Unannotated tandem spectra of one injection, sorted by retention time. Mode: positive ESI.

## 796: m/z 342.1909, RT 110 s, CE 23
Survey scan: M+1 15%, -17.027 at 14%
BIG PEAKS, over 33%: 145.9712 / 184.2046 / 197.0995 / 206.8743 / 322.1365

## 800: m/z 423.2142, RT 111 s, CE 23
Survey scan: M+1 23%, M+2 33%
BIG PEAKS, over 33%: 423.2139
SMALL PEAKS, up to 8%: 54.5129 / 89.2875 / 101.7776 / 125.4169 / 149.1181 / 273.4720

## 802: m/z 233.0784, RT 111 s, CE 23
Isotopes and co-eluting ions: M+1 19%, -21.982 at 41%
BIG PEAKS, over 33%: 233.0781
MID-SIZE PEAKS, 8 to 33%: 59.0491
SMALL PEAKS, up to 8%: 54.0500 / 85.9227 / 113.9350 / 170.9187 / 175.1112 / 215.1428

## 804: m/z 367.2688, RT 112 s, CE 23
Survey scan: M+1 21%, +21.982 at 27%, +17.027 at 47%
BIG PEAKS, over 33%: 71.9154 / 77.9676 / 90.0516 / 90.8749 / 120.0624 / 160.0431 / 203.7696 / 218.1888 / 309.1060 / 309.1286

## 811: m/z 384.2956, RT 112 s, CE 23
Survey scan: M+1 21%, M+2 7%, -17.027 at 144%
BIG PEAKS, over 33%: 54.3529 / 54.4316 / 103.5342 / 111.8444 / 122.9295 / 147.5255 / 179.5028

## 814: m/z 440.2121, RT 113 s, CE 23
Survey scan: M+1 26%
BIG PEAKS, over 33%: 440.2119
SMALL PEAKS, up to 8%: 81.0698 / 168.0841 / 240.0481 / 350.8305 / 417.4817

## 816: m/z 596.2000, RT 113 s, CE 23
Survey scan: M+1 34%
BIG PEAKS, over 33%: 596.1995

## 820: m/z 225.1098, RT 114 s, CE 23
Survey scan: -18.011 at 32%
BIG PEAKS, over 33%: 225.1107
SMALL PEAKS, up to 8%: 81.1040 / 81.1073 / 92.0672 / 147.1569 / 201.1581

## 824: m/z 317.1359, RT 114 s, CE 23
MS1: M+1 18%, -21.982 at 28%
BIG PEAKS, over 33%: 317.1361
SMALL PEAKS, up to 8%: 134.8809 / 137.9415 / 202.0894 / 299.1644

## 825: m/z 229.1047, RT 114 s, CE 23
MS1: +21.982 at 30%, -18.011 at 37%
BIG PEAKS, over 33%: 229.1047
SMALL PEAKS, up to 8%: 73.1080 / 92.0634 / 159.0803

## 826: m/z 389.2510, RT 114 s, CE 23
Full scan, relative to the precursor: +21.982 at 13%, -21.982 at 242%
BIG PEAKS, over 33%: 389.2508
SMALL PEAKS, up to 8%: 65.9948 / 150.9775 / 240.0212 / 257.2615

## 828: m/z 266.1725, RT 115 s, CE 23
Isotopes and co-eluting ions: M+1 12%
BIG PEAKS, over 33%: 266.1725

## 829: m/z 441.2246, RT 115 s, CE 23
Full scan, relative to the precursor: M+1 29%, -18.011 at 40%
BIG PEAKS, over 33%: 441.2229
SMALL PEAKS, up to 8%: 82.0327 / 114.0478 / 119.1250 / 146.1505 / 228.9709

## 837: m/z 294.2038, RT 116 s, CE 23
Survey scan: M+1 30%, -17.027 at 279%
BIG PEAKS, over 33%: 294.2036
SMALL PEAKS, up to 8%: 139.0875

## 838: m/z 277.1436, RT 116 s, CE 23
BIG PEAKS, over 33%: 277.1412
MID-SIZE PEAKS, 8 to 33%: 235.1692 / 259.1686
SMALL PEAKS, up to 8%: 149.0235 / 160.8462 / 221.1166 / 229.9449 / 231.1746

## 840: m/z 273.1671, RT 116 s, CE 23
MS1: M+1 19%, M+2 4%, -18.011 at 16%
BIG PEAKS, over 33%: 273.1672
SMALL PEAKS, up to 8%: 273.0911 / 273.1093

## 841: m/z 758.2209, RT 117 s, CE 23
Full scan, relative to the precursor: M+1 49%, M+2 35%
BIG PEAKS, over 33%: 281.0507 / 299.0614 / 355.0704 / 359.0281 / 415.0370 / 429.0885 / 503.1066
MID-SIZE PEAKS, 8 to 33%: 149.0451 / 221.0849 / 225.0439 / 239.0955 / 295.1031 / 341.0183 / 758.2188
SMALL PEAKS, up to 8%: 88.0180 / 158.8960 / 166.1172 / 327.3499 / 425.0036 / 543.9203 / 633.4825 / 635.6002

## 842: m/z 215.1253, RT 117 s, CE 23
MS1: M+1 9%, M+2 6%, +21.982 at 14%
BIG PEAKS, over 33%: 215.1253
SMALL PEAKS, up to 8%: 112.1229 / 161.8630 / 166.0310

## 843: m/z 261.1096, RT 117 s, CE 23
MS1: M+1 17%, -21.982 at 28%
BIG PEAKS, over 33%: 261.1096
SMALL PEAKS, up to 8%: 82.9450 / 146.9475 / 158.9394 / 187.1110 / 215.1789 / 228.9652 / 230.8766 / 243.1743

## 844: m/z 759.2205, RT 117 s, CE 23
BIG PEAKS, over 33%: 281.0507 / 299.0612 / 300.0616 / 429.0894 / 430.0894 / 504.1080
MID-SIZE PEAKS, 8 to 33%: 138.1393 / 149.0450 / 186.0967 / 217.1740 / 221.0854 / 239.0952 / 282.0525 / 355.0704 / 356.0708 / 359.0292 / 360.0302 / 415.0370 / 416.0393 / 503.1078

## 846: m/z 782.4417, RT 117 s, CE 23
BIG PEAKS, over 33%: 430.6962 / 432.6935 / 488.6543 / 490.6520 / 548.6102 / 550.6083 / 606.5682
MID-SIZE PEAKS, 8 to 33%: 254.8234 / 256.8204 / 258.8179 / 314.7791 / 370.7412 / 372.7369 / 374.7352 / 428.7003 / 434.6906 / 546.6139 / 608.5660 / 666.5255
SMALL PEAKS, up to 8%: 228.9696 / 312.7821 / 316.7761

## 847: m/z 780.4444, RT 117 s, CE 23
BIG PEAKS, over 33%: 372.7380 / 428.7004 / 430.6966 / 432.6938 / 488.6558 / 490.6520 / 546.6147 / 548.6110
MID-SIZE PEAKS, 8 to 33%: 196.8658 / 254.8240 / 256.8202 / 312.7825 / 314.7794 / 370.7402 / 374.7361 / 486.6583 / 604.5721 / 606.5701
SMALL PEAKS, up to 8%: 198.8628 / 228.9705 / 544.6177 / 664.5280

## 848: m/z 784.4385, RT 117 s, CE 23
BIG PEAKS, over 33%: 430.6960 / 432.6931 / 434.6908 / 490.6519 / 548.6101 / 550.6076
MID-SIZE PEAKS, 8 to 33%: 254.8239 / 256.8204 / 258.8183 / 314.7797 / 316.7756 / 372.7381 / 374.7349 / 376.7323 / 436.6880 / 488.6557 / 552.6050 / 606.5715 / 608.5645 / 610.5632
SMALL PEAKS, up to 8%: 546.6138 / 666.5236

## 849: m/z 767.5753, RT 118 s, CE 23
BIG PEAKS, over 33%: 80.9479 / 128.1453 / 171.1115 / 228.9654 / 380.8428 / 393.4857 / 437.9071

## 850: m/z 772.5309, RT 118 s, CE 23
BIG PEAKS, over 33%: 202.0894 / 233.0035 / 239.9508 / 257.9415 / 295.1021 / 366.7235 / 422.6822

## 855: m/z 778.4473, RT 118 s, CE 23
BIG PEAKS, over 33%: 428.7003 / 430.6961 / 488.6548 / 544.6194 / 546.6126 / 604.5718
MID-SIZE PEAKS, 8 to 33%: 196.8652 / 228.9637 / 254.8244 / 256.8205 / 312.7832 / 314.7796 / 370.7409 / 372.7382 / 426.6771 / 486.6621 / 662.5294
SMALL PEAKS, up to 8%: 287.2712 / 329.6845 / 333.3651 / 420.0285 / 428.6704

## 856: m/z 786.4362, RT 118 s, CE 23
BIG PEAKS, over 33%: 374.7347 / 432.6935 / 434.6900 / 436.6891 / 490.6537 / 550.6079 / 552.6047 / 610.5637
MID-SIZE PEAKS, 8 to 33%: 119.0109 / 126.0342 / 196.8654 / 254.8245 / 256.8209 / 258.8182 / 260.8158 / 374.3967 / 376.7324 / 430.6974 / 554.6022 / 603.3473 / 608.5704 / 723.9131

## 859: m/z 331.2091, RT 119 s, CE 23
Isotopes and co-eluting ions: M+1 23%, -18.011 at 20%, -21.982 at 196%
BIG PEAKS, over 33%: 331.2096
SMALL PEAKS, up to 8%: 62.9745 / 118.9821 / 159.0712 / 180.2329 / 241.9775 / 253.1310 / 313.1034

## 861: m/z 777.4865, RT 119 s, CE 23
BIG PEAKS, over 33%: 89.9142 / 254.8241 / 370.7413 / 375.0690 / 378.3861 / 428.7000 / 430.6935 / 622.8554

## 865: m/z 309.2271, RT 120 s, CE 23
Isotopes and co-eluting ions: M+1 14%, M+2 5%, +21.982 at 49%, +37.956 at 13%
BIG PEAKS, over 33%: 80.9479 / 174.0586
MID-SIZE PEAKS, 8 to 33%: 59.0494 / 189.0644 / 189.9592 / 215.0181 / 244.2283

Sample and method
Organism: Homo sapiens
Acquired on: Thermo Orbitrap Exploris 240
Preparation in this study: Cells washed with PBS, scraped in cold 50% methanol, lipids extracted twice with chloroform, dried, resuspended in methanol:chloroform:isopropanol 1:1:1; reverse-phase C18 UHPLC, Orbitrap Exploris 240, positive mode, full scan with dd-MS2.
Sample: treatment: HCMV infection (TB40/E-GFP); time: 48 hours post infection; strain: HFF-hTERT fibroblasts; material: cultured fibroblast cells
Title: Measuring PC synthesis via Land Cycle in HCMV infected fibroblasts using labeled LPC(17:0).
